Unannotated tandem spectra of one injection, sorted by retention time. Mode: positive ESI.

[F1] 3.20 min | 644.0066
254.102(1)
268.064(1)
289.980(2)
301.938(2)
303.724(2)
307.205(1)
325.975(1)
328.945(1)
395.972(2)
416.862(1)
468.307(2)
482.303(1)
503.155(3)
517.939(1)
518.268(2)
519.188(2)
573.214(1)
578.238(2)
600.347(1)
601.961(2)
602.020(9)
617.971(2)
622.031(2)
637.974(1)
641.003(17)
641.508(3)
642.003(2)
644.012(100)

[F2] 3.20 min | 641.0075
228.914(34)
233.924(53)
267.039(38)
276.989(38)
285.954(47)
310.176(41)
351.965(47)
353.987(38)
355.022(42)
384.971(46)
435.982(39)
437.982(36)
444.191(54)
457.000(38)
462.402(34)
472.423(36)
507.283(41)
508.152(37)
518.002(58)
539.002(39)
539.995(57)
567.648(38)
602.032(100)
603.024(62)
611.287(36)
616.868(37)
619.964(57)
623.130(38)

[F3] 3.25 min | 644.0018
136.058(21)
168.004(28)
168.025(26)
180.103(25)
219.822(24)
287.138(26)
302.164(21)
329.146(20)
337.102(26)
347.184(30)
366.091(20)
367.209(22)
372.089(21)
410.097(20)
421.204(25)
423.220(21)
440.297(26)
502.016(22)
519.999(22)
562.014(40)
562.068(23)
602.016(81)
602.054(34)
603.023(24)
603.058(30)
640.995(100)
641.189(21)
642.106(23)

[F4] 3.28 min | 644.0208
109.102(12)
202.081(17)
207.918(9)
232.940(13)
251.023(12)
276.978(9)
282.123(9)
285.142(13)
303.139(12)
311.951(11)
364.195(10)
418.009(13)
427.819(13)
434.110(11)
456.990(9)
463.538(15)
487.188(12)
526.123(10)
554.234(19)
574.068(12)
581.997(19)
602.030(26)
602.281(11)
641.003(100)
641.508(34)
641.553(11)
642.270(15)
642.338(9)

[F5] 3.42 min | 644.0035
186.086(4)
189.016(4)
195.975(5)
199.023(5)
209.104(4)
251.079(6)
257.044(4)
259.950(4)
260.961(4)
287.991(5)
296.937(4)
391.182(4)
433.098(4)
451.214(5)
456.005(4)
491.550(4)
566.228(4)
578.053(6)
601.942(4)
602.019(15)
607.273(5)
622.025(11)
638.986(4)
641.006(6)
641.351(5)
641.503(17)
642.497(4)
644.009(100)

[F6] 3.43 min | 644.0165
147.114(2)
192.900(2)
214.996(2)
232.964(2)
238.937(2)
263.080(2)
269.928(2)
363.144(2)
374.077(2)
376.966(2)
384.865(2)
457.292(2)
462.018(2)
540.002(2)
563.036(2)
597.002(2)
599.666(3)
600.006(2)
602.032(7)
622.018(2)
639.957(2)
640.919(2)
640.954(2)
641.006(13)
641.252(2)
641.494(3)
642.018(3)
644.012(100)

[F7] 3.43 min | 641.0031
136.075(27)
181.077(27)
206.969(24)
207.120(46)
246.918(29)
290.030(25)
331.171(27)
343.179(29)
345.192(27)
425.072(29)
427.099(28)
444.063(29)
469.231(34)
470.271(39)
502.110(29)
507.702(27)
508.054(25)
515.208(29)
521.987(29)
540.014(28)
582.008(43)
602.024(100)
602.669(31)
631.806(25)
633.029(25)
637.290(34)
638.329(51)
641.009(38)

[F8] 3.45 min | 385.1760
85.027(8)
107.088(9)
117.999(7)
126.095(7)
129.168(6)
152.951(10)
169.110(7)
171.055(6)
215.026(4)
226.083(4)
265.032(6)
285.908(7)
289.038(5)
301.170(5)
311.105(8)
321.024(13)
327.150(6)
334.031(6)
360.035(6)
360.261(4)
363.078(6)
364.863(8)
367.168(11)
371.974(10)
383.202(6)
385.180(100)

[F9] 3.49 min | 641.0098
180.103(26)
240.952(28)
259.128(20)
279.119(26)
286.154(20)
296.057(22)
298.939(26)
311.091(24)
329.142(21)
332.964(20)
344.166(55)
347.094(37)
356.109(23)
363.849(26)
377.171(24)
445.950(22)
455.215(32)
491.136(19)
497.219(19)
512.237(25)
513.250(27)
537.529(35)
562.009(22)
577.390(23)
582.208(24)
582.927(24)
602.022(100)
622.031(31)

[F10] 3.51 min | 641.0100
150.092(16)
207.958(15)
210.922(18)
215.049(15)
234.942(16)
235.037(16)
250.966(18)
275.961(16)
288.926(18)
321.183(18)
324.986(16)
329.115(15)
329.161(15)
341.219(18)
377.199(16)
458.932(15)
501.973(19)
535.034(15)
549.164(16)
562.013(15)
582.020(20)
593.768(20)
594.329(15)
603.049(15)
614.294(15)
621.288(19)
637.319(21)
641.010(100)

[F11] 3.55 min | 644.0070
192.978(4)
212.913(4)
230.078(6)
241.048(5)
252.107(5)
271.928(5)
273.160(5)
287.010(5)
323.116(4)
326.913(4)
337.959(4)
351.960(5)
352.005(5)
355.943(5)
369.039(5)
371.988(4)
395.015(5)
514.998(4)
577.211(5)
601.960(7)
602.033(7)
622.020(4)
637.982(6)
639.966(7)
641.008(10)
641.408(4)
641.499(9)
644.016(100)

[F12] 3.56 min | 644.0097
98.095(11)
162.054(9)
172.101(5)
200.112(5)
206.930(5)
225.885(5)
252.065(8)
286.029(8)
304.802(10)
306.193(5)
307.958(5)
308.355(5)
318.031(5)
446.253(7)
453.157(6)
462.255(6)
496.450(5)
503.898(6)
576.920(7)
582.012(12)
602.015(13)
627.321(6)
628.334(5)
641.010(28)
641.684(9)
642.014(10)
642.352(9)
644.011(100)

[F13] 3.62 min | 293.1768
108.080(17)
150.092(6)
168.102(100)
169.102(13)
213.082(4)

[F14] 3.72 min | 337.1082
100.075(1)
122.989(1)
178.044(1)
193.073(1)
215.060(1)
219.100(1)
232.065(1)
235.935(1)
245.081(1)
249.112(1)
250.064(1)
258.059(1)
268.091(1)
281.076(1)
291.070(1)
293.095(1)
299.806(1)
317.155(1)
322.197(1)
323.108(1)
323.657(1)
326.159(15)
326.660(6)
327.152(2)
327.654(1)
331.689(1)
335.196(1)
337.105(100)

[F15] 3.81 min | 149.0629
78.983(5)
88.074(8)
105.031(31)
122.019(16)
132.103(7)
135.007(6)
137.056(7)
149.059(100)

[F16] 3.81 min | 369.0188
133.083(33)
229.922(28)
260.061(28)
260.095(27)
269.939(27)
270.301(42)
299.002(37)
301.037(31)
303.900(33)
306.995(29)
311.943(35)
313.940(39)
315.203(34)
317.060(44)
320.093(28)
326.875(32)
327.091(27)
339.219(28)
339.278(27)
340.011(28)
344.979(34)
347.124(33)
348.734(44)
349.006(38)
350.212(31)
353.255(27)
358.010(27)
367.215(100)

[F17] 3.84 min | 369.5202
125.994(45)
181.078(38)
185.106(57)
194.085(38)
205.022(63)
225.910(52)
237.967(47)
240.935(40)
243.931(50)
244.903(38)
254.920(40)
263.955(100)
270.977(38)
286.001(47)
297.701(57)
313.947(97)
328.675(50)
328.990(50)
331.177(73)
340.004(70)
344.144(45)
349.008(97)
355.957(40)
367.230(48)

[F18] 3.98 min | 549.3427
121.064(5)
137.001(6)
169.037(5)
175.036(5)
201.070(5)
225.137(14)
227.152(9)
228.165(6)
234.096(6)
241.175(10)
271.042(6)
271.141(6)
284.148(5)
287.172(5)
299.179(63)
300.181(100)
301.146(6)
301.188(31)
370.874(5)
424.227(6)
424.263(6)
425.262(14)
426.272(10)
497.026(6)
527.195(5)
530.360(5)
547.051(10)
549.344(79)

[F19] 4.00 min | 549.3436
165.069(3)
225.148(2)
227.152(3)
299.175(36)
300.183(51)
301.188(7)
311.115(2)
337.103(3)
424.261(5)
425.271(12)
426.261(4)
547.287(3)
547.333(2)
549.346(100)

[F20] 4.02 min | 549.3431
211.118(3)
227.160(4)
242.173(4)
271.145(4)
299.175(41)
300.182(71)
301.182(12)
302.195(5)
337.102(6)
399.149(4)
424.250(5)
425.265(11)
426.260(6)
505.197(3)
547.371(3)
547.782(3)
549.341(100)

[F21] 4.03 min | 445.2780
98.987(9)
99.991(7)
106.960(6)
124.073(8)
126.030(6)
166.076(8)
177.018(10)
187.064(6)
192.025(7)
198.029(7)
198.944(11)
204.930(7)
211.092(7)
250.084(7)
254.903(7)
273.218(8)
293.191(9)
308.068(6)
309.931(7)
311.089(10)
336.952(7)
358.878(7)
421.979(7)
422.972(9)
426.240(8)
430.293(7)
443.092(10)
445.278(100)

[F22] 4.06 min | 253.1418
90.962(6)
101.099(5)
105.002(8)
106.971(9)
119.044(7)
144.984(5)
162.002(8)
186.055(6)
195.913(5)
213.916(5)
237.222(8)
253.142(100)

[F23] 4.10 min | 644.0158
85.012(4)
151.081(5)
154.047(5)
166.086(5)
243.037(5)
247.941(6)
273.160(6)
308.111(6)
337.155(5)
369.238(4)
381.180(5)
427.894(6)
434.164(5)
440.471(5)
469.243(5)
487.966(5)
537.211(5)
577.941(5)
587.173(5)
594.340(9)
598.464(6)
602.029(16)
622.005(5)
640.969(5)
641.015(11)
641.361(7)
641.503(12)
644.009(100)

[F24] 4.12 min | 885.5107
183.125(8)
256.139(7)
261.954(7)
268.226(7)
318.196(9)
343.169(25)
377.211(8)
395.052(7)
430.999(7)
431.148(8)
450.250(7)
453.161(7)
455.056(11)
459.661(9)
510.243(7)
595.361(8)
621.756(10)
622.027(22)
635.338(16)
664.929(8)
670.342(7)
694.254(7)
710.437(7)
760.438(18)
761.412(11)
768.723(10)
875.693(8)
885.511(100)

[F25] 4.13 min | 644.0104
162.092(4)
205.073(5)
205.953(4)
223.127(6)
227.928(4)
238.916(4)
244.132(4)
258.068(4)
269.921(4)
293.145(5)
333.199(4)
390.335(4)
402.071(4)
468.253(6)
469.257(9)
470.240(4)
484.146(4)
500.226(6)
501.212(4)
589.150(5)
600.587(4)
602.018(9)
641.005(7)
641.029(7)
641.500(11)
641.752(4)
642.020(5)
644.012(100)

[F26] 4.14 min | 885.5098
258.860(5)
270.143(5)
276.969(5)
315.172(6)
338.112(5)
343.082(6)
343.163(25)
344.170(7)
398.048(5)
400.108(5)
439.804(7)
440.847(5)
448.941(5)
501.327(5)
510.255(10)
554.571(6)
566.887(6)
635.344(32)
687.782(5)
711.018(5)
742.398(5)
760.428(12)
761.431(6)
762.439(9)
768.123(5)
822.862(6)
882.180(7)
885.513(100)

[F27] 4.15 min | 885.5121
145.014(8)
164.063(7)
181.029(9)
257.031(7)
273.147(7)
279.034(7)
279.057(7)
299.153(7)
343.168(17)
344.166(9)
390.212(7)
430.159(7)
464.213(7)
489.271(9)
509.259(7)
510.252(13)
530.463(7)
590.263(7)
635.345(19)
636.346(17)
647.704(10)
676.025(8)
760.445(26)
761.443(16)
765.506(7)
825.977(7)
883.714(7)
885.512(100)

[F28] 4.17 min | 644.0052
131.048(4)
162.915(4)
201.083(6)
207.108(5)
246.981(5)
248.981(5)
251.117(5)
276.180(5)
284.956(5)
297.078(7)
343.160(5)
365.137(5)
372.198(7)
393.248(5)
447.048(5)
455.685(5)
498.304(5)
520.814(5)
538.768(5)
594.063(7)
594.331(6)
602.026(8)
606.237(5)
618.020(5)
622.015(6)
635.225(5)
641.015(12)
644.014(100)

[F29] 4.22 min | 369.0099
117.996(51)
120.975(100)
130.062(71)
146.085(83)
171.162(73)
178.093(78)
183.036(68)
203.034(90)
212.916(56)
241.941(98)
243.941(98)
247.931(100)
269.026(61)
271.093(83)
282.161(78)
303.162(54)
307.189(63)
309.146(78)
317.074(95)
322.970(59)
325.902(54)
338.993(100)
349.002(66)
351.046(83)
351.088(85)
358.005(51)

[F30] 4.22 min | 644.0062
168.098(5)
206.090(6)
213.941(4)
268.124(5)
286.158(5)
289.149(5)
290.209(4)
290.935(5)
295.050(6)
303.169(5)
358.916(5)
392.071(7)
395.150(6)
400.233(5)
452.023(5)
452.551(5)
481.004(5)
500.977(4)
514.950(5)
519.965(5)
542.023(6)
601.578(5)
602.015(8)
640.931(5)
641.003(25)
641.370(5)
641.517(4)
644.011(100)

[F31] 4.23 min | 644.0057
109.102(4)
147.046(3)
151.032(4)
177.039(4)
180.105(3)
287.998(4)
295.986(4)
321.956(4)
369.166(3)
379.088(4)
428.026(3)
439.318(3)
463.541(4)
464.089(3)
476.976(4)
481.723(4)
532.115(3)
542.102(4)
563.012(4)
569.999(3)
582.376(3)
594.322(5)
602.023(6)
621.974(4)
641.004(21)
641.505(11)
642.029(6)
644.013(100)

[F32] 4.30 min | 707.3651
168.106(9)
202.095(8)
263.974(8)
292.128(11)
293.978(8)
317.998(10)
321.697(10)
323.137(14)
335.160(9)
344.175(13)
358.231(9)
417.211(13)
419.148(8)
457.199(12)
458.027(8)
470.262(27)
582.286(20)
583.282(11)
593.326(9)
595.353(40)
596.353(17)
602.039(9)
622.024(15)
643.965(10)
644.005(44)
645.015(16)
690.350(13)
707.362(100)

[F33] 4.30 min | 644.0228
152.073(16)
156.074(16)
200.127(16)
211.102(20)
223.061(18)
224.991(16)
227.137(16)
256.056(18)
284.828(20)
301.151(16)
311.100(19)
337.037(18)
346.048(18)
350.075(22)
364.224(17)
429.237(16)
462.719(20)
518.075(18)
519.107(20)
529.288(17)
555.068(18)
567.011(17)
582.023(16)
602.023(71)
606.348(18)
630.015(20)
641.003(100)
641.997(32)

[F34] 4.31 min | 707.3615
175.146(10)
225.138(10)
342.763(8)
345.187(13)
378.115(10)
380.147(12)
382.148(13)
439.188(11)
470.240(10)
470.267(14)
471.741(10)
500.152(10)
550.033(9)
563.201(9)
582.273(10)
593.346(9)
595.350(70)
595.515(9)
596.365(9)
643.948(8)
644.006(100)
645.020(9)
661.876(9)
669.793(9)
685.833(10)
692.368(9)
703.562(9)
707.358(72)

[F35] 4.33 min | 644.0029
115.082(4)
133.001(4)
135.066(4)
148.048(3)
167.123(3)
181.079(3)
286.155(3)
293.200(3)
299.909(3)
321.066(3)
353.134(3)
412.043(3)
441.086(3)
487.713(3)
510.282(3)
518.005(4)
526.799(3)
527.013(3)
600.040(3)
601.284(4)
602.017(10)
603.010(4)
640.781(3)
640.997(19)
641.279(7)
641.328(5)
641.500(7)
644.010(100)

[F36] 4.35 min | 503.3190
161.010(7)
173.015(7)
173.126(7)
218.118(6)
234.880(7)
278.972(6)
285.115(7)
290.088(6)
333.163(6)
338.097(7)
351.229(6)
373.274(6)
380.226(8)
386.942(6)
399.070(7)
406.207(11)
440.128(6)
449.907(8)
454.460(6)
458.988(6)
459.282(7)
463.065(6)
467.330(7)
482.985(6)
485.245(8)
487.688(9)
497.780(8)
503.316(100)

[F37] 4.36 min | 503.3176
97.064(7)
139.066(11)
141.050(8)
154.022(7)
162.096(11)
168.036(11)
173.130(8)
200.073(8)
204.981(8)
258.099(7)
265.137(9)
285.975(8)
313.197(9)
337.111(8)
347.202(8)
348.248(12)
351.894(9)
378.024(10)
393.047(8)
402.152(9)
406.950(8)
424.006(12)
444.269(8)
462.847(7)
465.154(8)
465.207(7)
500.901(10)
503.319(100)

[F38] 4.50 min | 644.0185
144.026(5)
151.188(5)
166.089(6)
273.067(7)
281.154(7)
297.925(6)
297.995(6)
318.066(6)
336.017(9)
341.004(6)
349.208(8)
351.966(6)
360.174(9)
421.196(6)
428.936(7)
461.345(6)
472.471(6)
518.009(8)
519.975(6)
570.746(7)
581.975(6)
582.018(6)
598.003(6)
599.710(6)
602.035(18)
641.021(14)
641.510(5)
644.013(100)

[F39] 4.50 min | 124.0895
87.904(10)
102.968(4)
124.086(100)

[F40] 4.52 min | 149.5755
81.070(76)
105.031(83)
106.031(40)
127.046(81)
132.001(100)
132.084(50)
140.980(38)

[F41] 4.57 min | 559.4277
94.071(20)
115.082(21)
117.090(80)
120.082(18)
137.097(19)
140.066(24)
162.063(19)
166.048(18)
175.134(76)
179.021(23)
188.104(18)
205.009(35)
228.009(18)
269.036(24)
317.712(23)
320.091(18)
397.718(19)
404.035(23)
450.124(21)
458.084(24)
460.519(22)
470.550(20)
470.998(21)
475.001(19)
492.482(24)
505.584(29)
515.302(20)
541.393(100)

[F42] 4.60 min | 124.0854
123.052(10)
124.031(8)
124.088(100)

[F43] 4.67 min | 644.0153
83.085(5)
170.080(6)
242.077(5)
288.004(7)
294.098(5)
299.683(6)
311.120(6)
364.844(6)
365.890(6)
381.163(5)
441.934(5)
453.986(7)
469.230(6)
535.220(6)
542.956(5)
552.988(6)
556.099(6)
563.048(6)
582.008(7)
596.997(6)
602.024(10)
618.049(7)
626.721(5)
640.777(6)
641.000(17)
641.538(7)
642.354(5)
644.012(100)

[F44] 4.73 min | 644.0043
140.116(23)
153.123(23)
191.021(23)
212.064(84)
224.070(26)
238.938(32)
252.977(21)
275.125(21)
327.007(46)
327.160(22)
337.157(35)
349.010(25)
355.056(22)
356.112(33)
436.155(23)
462.094(21)
469.168(28)
507.362(26)
508.096(24)
518.378(21)
584.963(23)
585.059(21)
596.360(26)
607.364(22)
622.197(28)
641.002(100)
641.328(77)
642.306(39)

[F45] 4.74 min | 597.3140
180.102(100)
181.105(13)
305.186(41)
306.191(9)
470.263(4)
595.349(11)

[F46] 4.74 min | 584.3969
101.059(3)
123.113(4)
135.116(2)
147.116(3)
149.133(8)
150.135(2)
163.176(2)
255.221(2)
259.245(2)
369.367(2)
399.851(2)
486.433(46)
487.433(14)
488.439(4)
504.434(6)
505.418(2)
517.155(2)
558.022(3)
579.011(2)
582.392(3)
584.400(100)

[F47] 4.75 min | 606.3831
110.065(8)
118.088(10)
121.104(11)
123.117(8)
135.116(10)
139.003(7)
140.069(29)
163.145(6)
174.979(6)
177.165(6)
192.022(6)
194.057(10)
225.040(7)
250.064(6)
285.272(7)
290.927(6)
323.049(8)
331.001(8)
346.919(7)
349.105(10)
388.002(7)
389.725(7)
442.726(8)
480.746(7)
514.523(8)
524.175(7)
565.791(9)
606.383(100)

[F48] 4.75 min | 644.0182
80.947(10)
117.999(7)
178.087(8)
200.054(10)
240.933(8)
259.146(7)
267.134(8)
288.928(8)
289.054(9)
297.030(9)
306.975(8)
337.156(8)
352.265(14)
388.915(8)
439.504(7)
449.521(7)
464.992(7)
479.819(7)
527.279(7)
531.691(7)
564.188(7)
591.095(10)
622.819(8)
638.819(8)
640.988(10)
641.322(16)
641.497(8)
644.009(100)

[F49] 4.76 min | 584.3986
118.085(3)
121.105(3)
135.119(4)
149.135(3)
163.150(4)
175.144(4)
330.215(2)
486.431(51)
487.431(19)
488.435(3)
504.445(7)
558.014(3)
581.275(2)
584.397(100)

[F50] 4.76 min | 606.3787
125.058(9)
130.039(10)
140.068(32)
161.136(6)
218.008(6)
224.925(7)
247.034(9)
251.131(7)
257.105(12)
258.170(7)
298.822(6)
300.265(6)
337.167(16)
345.906(9)
346.193(8)
375.134(6)
395.015(9)
395.171(9)
407.004(8)
426.975(8)
431.007(12)
446.338(7)
531.012(6)
586.271(8)
591.871(6)
600.901(10)
602.974(9)
606.381(100)

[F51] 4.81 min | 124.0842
102.969(5)
124.087(100)

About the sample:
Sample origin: Homo sapiens
Mass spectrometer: impact
This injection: clinical group: healthy; time: day 18; material: feces; extract: ethanol-water (9:1); method: C18 reverse phase, ESI positive, Maxis Impact HD
Study: Malawi Legume Study
Repository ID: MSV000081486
